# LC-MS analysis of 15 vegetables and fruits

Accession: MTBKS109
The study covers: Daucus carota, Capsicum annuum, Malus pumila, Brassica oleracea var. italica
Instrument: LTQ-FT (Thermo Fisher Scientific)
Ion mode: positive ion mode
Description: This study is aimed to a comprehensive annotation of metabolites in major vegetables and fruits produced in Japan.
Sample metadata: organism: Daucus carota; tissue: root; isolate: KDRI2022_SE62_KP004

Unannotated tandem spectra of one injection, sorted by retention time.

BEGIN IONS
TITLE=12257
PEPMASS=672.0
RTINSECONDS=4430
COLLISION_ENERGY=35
255.3 44
259.2 41
353.3 62
473.1 56
483.2 50
497.3 83
502.5 100
612.8 62
625.6 59
654.5 88
END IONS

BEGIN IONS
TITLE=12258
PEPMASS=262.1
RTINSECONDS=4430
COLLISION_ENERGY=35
145.9 13
160.0 3
202.1 28
203.1 11
206.0 100
216.1 3
244.1 1
246.0 3
247.1 67
262.1 7
END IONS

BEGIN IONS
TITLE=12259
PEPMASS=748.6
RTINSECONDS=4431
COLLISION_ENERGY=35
496.6 30
532.3 31
632.1 38
661.5 70
685.1 35
688.3 49
710.1 100
711.8 50
712.9 69
729.9 43
END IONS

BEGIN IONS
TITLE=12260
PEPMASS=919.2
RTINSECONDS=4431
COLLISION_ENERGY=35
287.1 100
END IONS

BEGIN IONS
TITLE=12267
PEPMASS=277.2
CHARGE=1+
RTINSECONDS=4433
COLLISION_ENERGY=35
177.0 1
235.1 100
END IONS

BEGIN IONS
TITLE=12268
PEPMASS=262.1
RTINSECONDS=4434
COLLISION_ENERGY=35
146.0 12
159.9 2
202.0 26
203.1 11
206.0 100
207.1 6
246.2 4
247.1 66
248.1 4
262.2 8
END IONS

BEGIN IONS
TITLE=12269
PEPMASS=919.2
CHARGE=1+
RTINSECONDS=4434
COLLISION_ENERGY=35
287.1 100
581.2 2
781.2 2
900.9 1
END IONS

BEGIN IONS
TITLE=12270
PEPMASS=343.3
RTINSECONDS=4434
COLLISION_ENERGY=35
255.2 1
307.2 4
325.2 100
END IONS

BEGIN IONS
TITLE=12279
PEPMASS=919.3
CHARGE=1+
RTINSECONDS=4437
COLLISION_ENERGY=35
287.1 100
900.7 1
END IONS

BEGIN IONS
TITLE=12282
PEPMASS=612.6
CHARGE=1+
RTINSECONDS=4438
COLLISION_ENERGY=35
307.5 30
354.1 33
394.4 23
449.7 23
452.5 23
470.1 18
476.4 33
560.5 21
596.2 51
597.2 100
END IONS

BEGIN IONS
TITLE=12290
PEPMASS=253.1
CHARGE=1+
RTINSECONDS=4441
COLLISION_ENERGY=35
129.9 12
150.8 96
151.9 100
206.0 35
218.0 13
226.1 15
236.0 48
238.5 14
239.2 21
253.0 75
END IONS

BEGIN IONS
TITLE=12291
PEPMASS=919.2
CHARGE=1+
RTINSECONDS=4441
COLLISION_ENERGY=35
287.0 100
END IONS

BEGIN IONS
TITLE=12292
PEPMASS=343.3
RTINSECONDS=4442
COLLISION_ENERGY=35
247.3 2
307.3 3
325.2 100
END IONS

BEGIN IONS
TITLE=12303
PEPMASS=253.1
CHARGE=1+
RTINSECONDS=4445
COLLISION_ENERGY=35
130.0 12
150.9 100
152.0 90
198.1 11
206.0 50
218.0 12
226.1 12
236.0 72
239.1 25
253.1 36
END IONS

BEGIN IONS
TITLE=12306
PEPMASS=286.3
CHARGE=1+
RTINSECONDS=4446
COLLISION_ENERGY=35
242.2 1
268.3 100
286.4 3
END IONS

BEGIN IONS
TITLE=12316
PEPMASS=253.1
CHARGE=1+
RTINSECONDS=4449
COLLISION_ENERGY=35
128.9 6
146.1 6
150.9 69
151.9 70
206.0 57
218.0 20
226.0 12
236.0 100
239.2 22
253.3 24
END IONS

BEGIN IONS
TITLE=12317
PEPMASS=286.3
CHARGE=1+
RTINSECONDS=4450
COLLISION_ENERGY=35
268.3 100
269.3 1
286.3 3
END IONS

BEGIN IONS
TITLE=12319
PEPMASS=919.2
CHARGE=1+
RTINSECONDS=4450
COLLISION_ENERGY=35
287.0 100
288.1 22
423.2 1
581.4 1
582.2 2
858.5 2
END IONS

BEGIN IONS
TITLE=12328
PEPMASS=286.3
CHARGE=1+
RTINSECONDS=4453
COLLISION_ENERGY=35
268.3 100
269.2 2
286.3 3
END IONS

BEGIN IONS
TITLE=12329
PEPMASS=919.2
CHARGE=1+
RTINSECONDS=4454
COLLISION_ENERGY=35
287.0 100
288.1 30
581.1 2
904.4 1
END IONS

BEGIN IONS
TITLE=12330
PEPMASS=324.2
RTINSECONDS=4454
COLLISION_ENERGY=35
212.1 3
268.1 100
306.2 2
END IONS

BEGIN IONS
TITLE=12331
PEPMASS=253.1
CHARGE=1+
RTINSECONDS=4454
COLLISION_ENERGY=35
129.0 6
130.0 8
151.0 66
152.0 60
176.1 5
206.1 88
218.1 25
226.2 14
236.0 100
238.6 11
END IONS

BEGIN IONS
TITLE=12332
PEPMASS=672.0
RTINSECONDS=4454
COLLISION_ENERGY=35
337.3 32
417.3 24
495.4 24
511.6 43
515.1 31
523.1 26
611.5 29
625.4 36
653.2 100
654.1 77
END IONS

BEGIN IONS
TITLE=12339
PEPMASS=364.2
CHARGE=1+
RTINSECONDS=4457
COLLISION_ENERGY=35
121.9 100
243.1 35
273.8 2
275.1 23
277.0 2
328.3 2
329.1 2
345.1 2
346.2 13
346.9 4
END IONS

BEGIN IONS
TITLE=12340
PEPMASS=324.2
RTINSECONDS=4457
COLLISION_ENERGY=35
212.1 3
268.1 100
306.2 2
END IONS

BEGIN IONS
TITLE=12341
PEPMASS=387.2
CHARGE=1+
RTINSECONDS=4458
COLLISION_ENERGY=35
119.0 43
127.0 46
136.9 18
145.0 20
232.9 24
263.0 44
265.1 26
281.0 85
327.3 19
369.2 100
END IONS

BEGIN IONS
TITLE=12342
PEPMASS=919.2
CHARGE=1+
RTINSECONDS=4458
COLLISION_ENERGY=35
287.1 100
288.0 20
582.4 1
END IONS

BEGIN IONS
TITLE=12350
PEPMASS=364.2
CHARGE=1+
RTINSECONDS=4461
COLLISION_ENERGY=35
121.9 100
223.1 1
243.1 34
275.1 26
277.1 2
294.2 2
318.1 1
345.4 3
346.3 16
END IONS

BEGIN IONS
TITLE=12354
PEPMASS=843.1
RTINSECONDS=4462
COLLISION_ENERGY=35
551.3 33
561.3 69
655.0 34
680.5 33
713.6 69
738.4 40
795.8 85
797.2 75
809.3 100
824.6 48
END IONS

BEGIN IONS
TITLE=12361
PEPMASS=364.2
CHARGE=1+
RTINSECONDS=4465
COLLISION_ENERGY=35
121.9 100
176.0 1
243.1 39
275.1 20
277.0 3
294.1 1
318.1 2
345.3 2
346.2 7
347.2 1
END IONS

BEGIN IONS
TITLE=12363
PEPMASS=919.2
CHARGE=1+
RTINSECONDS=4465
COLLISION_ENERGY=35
287.1 100
END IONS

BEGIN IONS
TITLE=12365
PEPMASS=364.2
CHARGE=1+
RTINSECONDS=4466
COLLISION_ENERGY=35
121.9 100
122.9 33
203.1 5
243.0 9
244.2 32
276.2 23
278.2 3
319.0 5
337.1 3
347.2 23
END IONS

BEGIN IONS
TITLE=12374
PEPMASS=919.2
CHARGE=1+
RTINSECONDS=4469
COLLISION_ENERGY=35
287.0 100
581.4 1
END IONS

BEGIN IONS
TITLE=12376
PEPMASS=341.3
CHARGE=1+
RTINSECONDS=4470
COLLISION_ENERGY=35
247.2 1
307.3 4
325.2 100
END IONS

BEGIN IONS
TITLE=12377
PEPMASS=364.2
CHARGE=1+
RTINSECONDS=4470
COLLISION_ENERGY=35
121.8 100
122.9 27
243.0 11
244.2 33
276.1 22
305.2 6
319.0 6
337.3 4
347.1 38
356.3 4
END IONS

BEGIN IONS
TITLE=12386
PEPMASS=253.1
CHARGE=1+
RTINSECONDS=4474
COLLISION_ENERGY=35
150.9 55
152.0 50
176.0 10
206.0 69
208.1 7
218.0 25
226.1 11
236.0 100
239.2 11
253.0 35
END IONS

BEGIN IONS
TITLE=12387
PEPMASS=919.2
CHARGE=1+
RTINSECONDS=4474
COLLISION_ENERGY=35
287.0 100
581.0 3
901.7 1
END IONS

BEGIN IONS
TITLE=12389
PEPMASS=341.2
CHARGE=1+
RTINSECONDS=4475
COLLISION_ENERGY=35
247.2 1
307.2 4
325.2 100
END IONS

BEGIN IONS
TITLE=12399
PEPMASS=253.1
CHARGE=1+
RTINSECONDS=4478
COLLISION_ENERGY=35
150.9 24
151.9 27
176.1 7
206.0 59
208.0 8
217.9 18
226.1 9
236.0 100
239.1 9
253.4 10
END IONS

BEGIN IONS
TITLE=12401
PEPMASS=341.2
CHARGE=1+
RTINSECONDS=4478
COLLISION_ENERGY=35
247.3 1
307.2 5
325.2 100
326.0 1
END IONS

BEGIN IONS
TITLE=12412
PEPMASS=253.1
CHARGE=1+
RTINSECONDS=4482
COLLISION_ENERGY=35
146.0 5
150.9 42
151.9 25
175.9 9
206.1 64
218.0 25
226.1 6
236.0 100
239.1 13
253.2 9
END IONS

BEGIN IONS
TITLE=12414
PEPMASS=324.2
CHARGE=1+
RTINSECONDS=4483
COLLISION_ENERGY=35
212.0 3
268.1 100
306.2 2
END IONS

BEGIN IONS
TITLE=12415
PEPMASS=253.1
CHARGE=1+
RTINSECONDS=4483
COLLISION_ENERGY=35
129.9 4
150.9 31
152.0 27
176.0 5
188.0 4
206.0 58
218.1 19
226.1 6
236.0 100
239.0 6
END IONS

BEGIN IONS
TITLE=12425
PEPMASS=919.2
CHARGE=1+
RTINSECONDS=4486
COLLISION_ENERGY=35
287.0 100
288.1 20
887.6 1
END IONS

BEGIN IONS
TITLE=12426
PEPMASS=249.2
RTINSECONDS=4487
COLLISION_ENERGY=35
100.9 11
114.8 31
116.9 14
173.0 100
174.9 7
191.0 3
193.0 4
207.1 2
221.0 3
231.1 19
END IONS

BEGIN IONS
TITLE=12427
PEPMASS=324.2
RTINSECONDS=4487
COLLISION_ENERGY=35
212.0 3
268.1 100
306.2 1
END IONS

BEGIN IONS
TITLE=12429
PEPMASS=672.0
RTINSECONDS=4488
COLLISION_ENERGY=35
353.3 86
383.5 51
448.4 40
453.5 65
532.5 55
535.0 88
600.0 50
621.1 38
653.6 51
654.5 100
END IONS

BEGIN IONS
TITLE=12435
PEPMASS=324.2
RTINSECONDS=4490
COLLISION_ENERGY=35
212.1 3
268.1 100
306.1 2
END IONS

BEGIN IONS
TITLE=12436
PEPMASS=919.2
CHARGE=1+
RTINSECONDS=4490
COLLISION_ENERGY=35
287.0 100
288.1 26
380.5 1
709.1 1
901.9 2
END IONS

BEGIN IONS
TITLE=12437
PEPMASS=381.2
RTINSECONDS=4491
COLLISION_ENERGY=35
283.2 3
290.7 3
308.2 6
321.1 3
329.1 3
339.1 3
340.1 3
346.4 3
363.3 100
364.2 6
END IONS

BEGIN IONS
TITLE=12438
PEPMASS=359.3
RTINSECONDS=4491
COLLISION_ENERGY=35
197.1 2
247.4 3
251.3 6
265.2 3
300.5 6
305.5 4
323.2 5
331.3 11
341.2 100
342.2 6
END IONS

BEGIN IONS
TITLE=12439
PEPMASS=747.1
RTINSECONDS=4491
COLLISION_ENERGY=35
383.4 14
485.4 44
504.0 14
533.1 17
602.8 27
700.7 15
705.5 29
728.5 100
729.4 75
730.1 29
END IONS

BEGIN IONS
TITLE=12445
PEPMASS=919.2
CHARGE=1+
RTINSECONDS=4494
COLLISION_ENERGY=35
287.0 100
END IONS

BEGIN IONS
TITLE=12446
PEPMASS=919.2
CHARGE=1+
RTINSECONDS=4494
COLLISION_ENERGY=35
287.0 100
288.1 21
625.0 2
724.2 1
END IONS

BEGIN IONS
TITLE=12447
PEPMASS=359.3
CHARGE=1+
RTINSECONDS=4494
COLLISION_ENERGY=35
247.1 4
251.2 9
265.2 4
271.2 3
300.8 3
315.3 4
323.1 7
331.3 14
341.2 100
342.2 11
END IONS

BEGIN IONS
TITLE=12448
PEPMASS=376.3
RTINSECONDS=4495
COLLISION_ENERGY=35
176.8 16
264.1 50
313.1 43
327.2 20
341.2 83
344.6 16
352.6 26
355.5 14
358.2 100
359.2 90
END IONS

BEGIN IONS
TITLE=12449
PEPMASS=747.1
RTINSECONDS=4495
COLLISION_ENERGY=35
276.9 74
301.3 51
399.3 43
453.3 37
535.1 97
574.7 100
588.5 41
634.4 82
660.8 41
727.8 43
END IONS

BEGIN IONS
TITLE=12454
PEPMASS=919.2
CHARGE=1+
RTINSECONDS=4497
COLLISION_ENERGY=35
287.0 100
581.3 1
END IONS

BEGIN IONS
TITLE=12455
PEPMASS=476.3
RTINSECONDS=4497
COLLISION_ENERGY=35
243.1 2
261.2 8
304.3 3
317.2 2
335.3 67
413.5 2
415.2 8
433.4 2
458.1 100
459.1 4
END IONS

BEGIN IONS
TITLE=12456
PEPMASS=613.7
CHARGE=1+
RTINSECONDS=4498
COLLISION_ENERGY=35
413.4 35
415.3 39
435.1 33
440.8 82
455.7 38
460.4 42
579.3 29
582.4 54
596.1 63
597.2 100
END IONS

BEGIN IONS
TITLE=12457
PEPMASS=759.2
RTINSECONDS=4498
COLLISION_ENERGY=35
265.0 36
281.0 24
451.2 100
483.2 98
610.0 26
629.2 32
638.1 31
684.1 35
740.6 32
741.4 50
END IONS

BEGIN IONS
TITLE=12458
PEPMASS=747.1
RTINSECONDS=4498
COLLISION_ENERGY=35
286.9 100
327.0 32
356.8 41
431.3 69
527.2 37
547.2 35
625.1 85
628.4 35
686.3 35
728.5 72
END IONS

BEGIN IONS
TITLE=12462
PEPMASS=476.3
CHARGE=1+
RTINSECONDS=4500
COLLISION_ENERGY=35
243.3 5
261.1 4
304.3 2
335.3 73
378.5 1
415.1 13
416.2 1
433.0 2
441.0 1
458.1 100
END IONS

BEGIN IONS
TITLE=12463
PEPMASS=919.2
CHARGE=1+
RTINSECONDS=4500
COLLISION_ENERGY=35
287.0 100
581.2 2
843.9 2
END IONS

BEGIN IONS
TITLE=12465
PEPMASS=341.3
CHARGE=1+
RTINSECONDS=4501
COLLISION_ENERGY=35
247.2 1
307.1 4
325.2 100
END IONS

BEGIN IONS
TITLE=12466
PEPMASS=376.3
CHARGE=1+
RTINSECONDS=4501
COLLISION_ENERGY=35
264.1 92
314.3 11
315.4 17
316.1 12
323.3 14
330.9 15
340.6 15
341.3 50
358.2 86
359.2 100
END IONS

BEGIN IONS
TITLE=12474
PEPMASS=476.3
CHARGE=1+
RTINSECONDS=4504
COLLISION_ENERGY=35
243.1 3
261.2 3
304.3 3
317.1 2
335.2 78
348.9 1
415.3 9
458.1 100
459.1 2
END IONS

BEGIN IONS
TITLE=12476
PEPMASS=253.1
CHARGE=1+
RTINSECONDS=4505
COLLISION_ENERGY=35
130.0 5
151.0 22
152.0 20
176.1 3
187.9 4
206.0 63
218.1 28
226.1 6
236.1 100
239.0 4
END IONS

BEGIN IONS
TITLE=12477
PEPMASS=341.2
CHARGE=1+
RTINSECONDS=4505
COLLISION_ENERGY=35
307.3 3
325.2 100
END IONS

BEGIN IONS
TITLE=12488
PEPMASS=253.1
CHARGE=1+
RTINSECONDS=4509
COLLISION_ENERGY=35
130.0 4
151.0 19
152.0 20
176.0 6
206.0 65
218.1 26
226.0 7
236.0 100
239.2 6
253.1 7
END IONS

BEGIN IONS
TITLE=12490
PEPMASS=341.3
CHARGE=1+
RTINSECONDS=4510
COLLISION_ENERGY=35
109.0 1
247.2 1
307.2 5
325.2 100
END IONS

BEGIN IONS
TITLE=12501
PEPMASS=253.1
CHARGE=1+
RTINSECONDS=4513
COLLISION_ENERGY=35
150.9 18
152.0 19
176.1 5
206.0 57
208.2 3
218.0 15
225.9 6
236.0 100
239.1 6
253.2 4
END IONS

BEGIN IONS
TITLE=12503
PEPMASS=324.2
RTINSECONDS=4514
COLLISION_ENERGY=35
212.0 3
268.1 100
306.3 2
END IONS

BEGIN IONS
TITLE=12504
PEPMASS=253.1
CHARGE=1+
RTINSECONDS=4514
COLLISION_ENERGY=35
150.9 38
152.0 33
162.0 6
188.1 7
206.1 62
218.1 29
226.2 8
236.0 100
239.1 9
253.2 22
END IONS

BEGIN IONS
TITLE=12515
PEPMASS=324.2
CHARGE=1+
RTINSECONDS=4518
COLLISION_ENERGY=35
212.1 4
268.1 100
306.2 2
END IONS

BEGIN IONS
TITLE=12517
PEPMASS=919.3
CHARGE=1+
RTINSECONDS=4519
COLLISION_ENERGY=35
287.0 100
288.1 19
413.2 1
581.2 2
625.0 2
893.5 1
END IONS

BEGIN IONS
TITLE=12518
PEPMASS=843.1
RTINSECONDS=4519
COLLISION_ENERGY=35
351.4 37
367.4 36
422.2 40
457.2 73
612.3 48
745.5 47
775.3 78
785.4 100
822.3 63
824.6 60
END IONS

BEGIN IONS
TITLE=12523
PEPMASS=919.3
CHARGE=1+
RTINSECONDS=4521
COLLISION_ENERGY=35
287.1 100
END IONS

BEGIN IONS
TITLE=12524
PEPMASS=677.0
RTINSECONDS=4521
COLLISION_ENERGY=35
279.6 30
387.1 37
421.3 37
539.5 36
562.5 34
588.5 30
594.0 30
603.5 29
616.7 100
659.5 44
END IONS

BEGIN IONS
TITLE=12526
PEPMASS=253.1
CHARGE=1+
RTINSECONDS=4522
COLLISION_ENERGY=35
151.0 41
152.0 32
175.9 8
193.9 7
206.0 70
218.0 29
226.1 12
235.9 100
239.1 10
253.0 14
END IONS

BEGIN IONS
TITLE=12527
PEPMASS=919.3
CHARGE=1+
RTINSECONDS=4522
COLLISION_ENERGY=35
287.0 100
288.1 29
581.2 1
625.2 2
744.9 1
END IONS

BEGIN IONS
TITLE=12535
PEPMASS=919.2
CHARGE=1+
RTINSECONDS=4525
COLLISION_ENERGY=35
287.0 100
581.3 2
625.0 3
781.4 1
END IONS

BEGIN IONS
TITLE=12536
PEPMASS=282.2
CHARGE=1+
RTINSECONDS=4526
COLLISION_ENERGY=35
182.0 14
196.1 23
197.0 13
198.0 63
211.1 13
224.1 14
252.2 21
253.3 17
254.2 100
264.1 16
END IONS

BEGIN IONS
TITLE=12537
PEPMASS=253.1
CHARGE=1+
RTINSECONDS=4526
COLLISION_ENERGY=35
145.9 4
150.8 15
152.0 11
182.0 4
188.0 5
206.0 78
218.1 24
226.0 6
236.0 100
239.1 6
END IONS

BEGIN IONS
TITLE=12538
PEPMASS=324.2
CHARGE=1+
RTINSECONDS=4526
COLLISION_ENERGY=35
212.0 3
268.1 100
292.1 2
306.0 2
END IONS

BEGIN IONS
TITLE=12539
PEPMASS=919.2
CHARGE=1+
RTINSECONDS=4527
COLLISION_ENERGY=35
260.1 1
287.0 100
288.2 38
563.4 1
576.1 1
643.4 1
769.2 2
871.3 1
END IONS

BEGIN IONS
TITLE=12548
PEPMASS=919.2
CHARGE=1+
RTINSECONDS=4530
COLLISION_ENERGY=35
287.1 100
781.5 1
END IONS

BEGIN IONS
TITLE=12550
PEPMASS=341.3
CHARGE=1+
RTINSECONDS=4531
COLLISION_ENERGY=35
247.0 1
307.2 3
325.2 100
END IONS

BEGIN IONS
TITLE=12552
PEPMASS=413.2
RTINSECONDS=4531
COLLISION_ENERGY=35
167.0 7
191.1 4
199.1 2
275.2 4
301.1 3
311.0 3
319.2 4
321.2 12
353.1 100
395.3 20
END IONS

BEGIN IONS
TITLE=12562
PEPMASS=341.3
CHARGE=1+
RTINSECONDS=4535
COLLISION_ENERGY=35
247.2 1
307.2 4
325.2 100
END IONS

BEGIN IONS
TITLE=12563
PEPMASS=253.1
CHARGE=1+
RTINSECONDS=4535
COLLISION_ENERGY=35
145.9 8
151.0 21
151.9 16
188.0 4
205.9 66
218.1 20
226.1 5
236.0 100
239.0 6
253.1 8
END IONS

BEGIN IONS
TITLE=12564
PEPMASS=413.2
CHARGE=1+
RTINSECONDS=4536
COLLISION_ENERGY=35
166.9 6
285.2 5
321.1 27
325.1 5
353.1 100
355.2 4
367.2 4
377.4 3
393.9 6
395.2 26
END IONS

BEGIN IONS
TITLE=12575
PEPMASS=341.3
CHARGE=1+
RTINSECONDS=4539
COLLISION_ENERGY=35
247.3 1
307.2 3
325.2 100
END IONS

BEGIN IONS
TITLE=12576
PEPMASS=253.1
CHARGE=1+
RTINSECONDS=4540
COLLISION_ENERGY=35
146.0 7
150.9 32
152.0 20
176.1 5
205.9 46
218.0 28
226.2 6
236.1 100
239.2 8
253.1 28
END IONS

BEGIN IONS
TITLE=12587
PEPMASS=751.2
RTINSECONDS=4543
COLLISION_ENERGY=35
291.2 2
321.2 2
395.2 3
557.1 100
568.1 1
707.2 41
END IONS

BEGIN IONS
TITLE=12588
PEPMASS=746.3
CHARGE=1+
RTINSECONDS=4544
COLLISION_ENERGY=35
289.2 40
449.3 39
576.6 70
657.1 46
665.1 33
685.3 37
704.0 32
727.1 48
728.5 100
737.4 44
END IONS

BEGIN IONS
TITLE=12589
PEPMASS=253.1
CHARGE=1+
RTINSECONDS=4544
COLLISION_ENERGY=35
146.0 3
150.9 11
151.9 11
188.1 3
205.9 61
218.1 22
226.2 3
236.0 100
238.9 3
253.4 3
END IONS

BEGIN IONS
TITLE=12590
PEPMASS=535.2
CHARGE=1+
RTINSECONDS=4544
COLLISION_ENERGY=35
163.1 17
197.1 16
255.0 19
309.4 20
345.3 17
403.3 27
419.4 17
447.1 17
475.3 33
517.1 100
END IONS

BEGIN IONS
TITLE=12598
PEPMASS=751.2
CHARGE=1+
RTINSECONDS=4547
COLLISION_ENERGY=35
291.1 1
321.1 1
395.1 5
557.1 100
567.1 1
598.1 1
707.3 31
END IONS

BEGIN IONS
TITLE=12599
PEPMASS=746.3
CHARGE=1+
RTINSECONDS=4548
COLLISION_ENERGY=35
288.2 64
421.3 72
427.9 39
444.5 52
569.2 34
602.7 100
663.2 41
687.6 52
710.2 34
728.4 83
END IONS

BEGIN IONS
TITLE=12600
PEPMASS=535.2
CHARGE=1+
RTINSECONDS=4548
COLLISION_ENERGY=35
176.9 52
345.0 39
373.0 100
391.4 18
457.5 18
461.2 18
470.7 24
516.6 39
517.3 60
523.4 21
END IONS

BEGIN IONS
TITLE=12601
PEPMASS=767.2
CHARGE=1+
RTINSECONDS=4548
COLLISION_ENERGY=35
291.1 4
350.0 4
411.1 9
491.1 3
573.0 100
573.6 3
604.4 4
632.5 4
723.1 14
747.9 4
END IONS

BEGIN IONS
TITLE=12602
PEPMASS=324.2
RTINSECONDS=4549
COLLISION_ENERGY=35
212.1 4
268.1 100
292.1 3
306.2 2
END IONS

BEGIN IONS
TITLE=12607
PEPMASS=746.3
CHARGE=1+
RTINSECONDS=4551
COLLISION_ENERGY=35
287.2 55
293.2 100
319.2 76
404.3 71
507.2 63
513.3 96
682.4 68
691.7 73
709.9 99
727.9 89
END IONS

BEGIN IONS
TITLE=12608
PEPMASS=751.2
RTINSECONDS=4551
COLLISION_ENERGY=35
291.1 1
395.2 6
405.2 1
557.1 100
707.4 33
END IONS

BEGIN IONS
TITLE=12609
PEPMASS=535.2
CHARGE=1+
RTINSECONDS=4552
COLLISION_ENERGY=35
163.1 60
177.0 57
211.0 55
414.8 63
443.3 92
473.3 100
475.1 62
490.7 47
516.3 92
517.3 93
END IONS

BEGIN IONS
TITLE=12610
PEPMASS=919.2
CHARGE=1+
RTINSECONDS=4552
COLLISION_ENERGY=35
287.0 100
END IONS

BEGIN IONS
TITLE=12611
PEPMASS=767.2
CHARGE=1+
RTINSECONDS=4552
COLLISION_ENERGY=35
411.2 6
494.3 4
573.2 100
594.2 3
633.2 5
683.2 6
723.3 7
731.3 4
748.2 4
749.0 3
END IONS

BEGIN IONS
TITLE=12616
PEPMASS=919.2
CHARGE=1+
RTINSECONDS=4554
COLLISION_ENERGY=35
287.0 100
743.2 1
787.3 1
END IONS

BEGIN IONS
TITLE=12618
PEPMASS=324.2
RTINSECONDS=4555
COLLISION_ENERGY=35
212.0 3
268.1 100
292.2 2
306.2 2
END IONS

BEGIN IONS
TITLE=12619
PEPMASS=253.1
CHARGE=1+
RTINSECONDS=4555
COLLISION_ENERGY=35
145.9 5
150.9 16
152.0 10
176.1 4
206.0 63
217.5 4
218.1 16
226.1 5
236.0 100
239.1 4
END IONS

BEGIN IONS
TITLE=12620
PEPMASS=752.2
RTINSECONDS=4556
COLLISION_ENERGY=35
321.0 2
395.1 3
406.1 2
557.2 100
558.3 59
613.0 2
690.6 1
707.3 29
708.3 20
733.5 1
END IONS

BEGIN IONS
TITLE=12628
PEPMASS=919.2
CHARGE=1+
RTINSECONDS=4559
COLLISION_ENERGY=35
287.0 100
643.1 2
END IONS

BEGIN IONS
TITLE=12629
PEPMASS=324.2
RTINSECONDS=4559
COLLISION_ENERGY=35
212.0 4
268.1 100
292.2 1
306.2 2
END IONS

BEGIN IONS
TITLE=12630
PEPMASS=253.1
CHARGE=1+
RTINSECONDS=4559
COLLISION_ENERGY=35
145.9 5
151.0 19
152.0 18
176.0 6
205.9 62
218.0 25
226.1 6
236.0 100
239.1 6
253.1 5
END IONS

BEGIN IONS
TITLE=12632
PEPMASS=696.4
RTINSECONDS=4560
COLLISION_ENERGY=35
337.4 22
385.5 29
499.5 35
506.5 24
508.3 36
513.1 20
622.2 36
661.5 18
665.9 32
678.2 100
END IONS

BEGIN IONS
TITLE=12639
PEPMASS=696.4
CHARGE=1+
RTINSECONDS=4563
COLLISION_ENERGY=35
270.8 34
355.1 45
495.2 66
499.3 49
564.2 20
600.4 26
661.2 49
664.4 27
678.4 100
679.0 27
END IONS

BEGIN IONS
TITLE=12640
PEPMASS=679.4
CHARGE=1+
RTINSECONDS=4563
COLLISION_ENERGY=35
290.3 49
291.1 50
423.0 44
541.3 57
546.9 73
548.2 46
550.4 49
604.9 52
661.2 100
662.6 68
END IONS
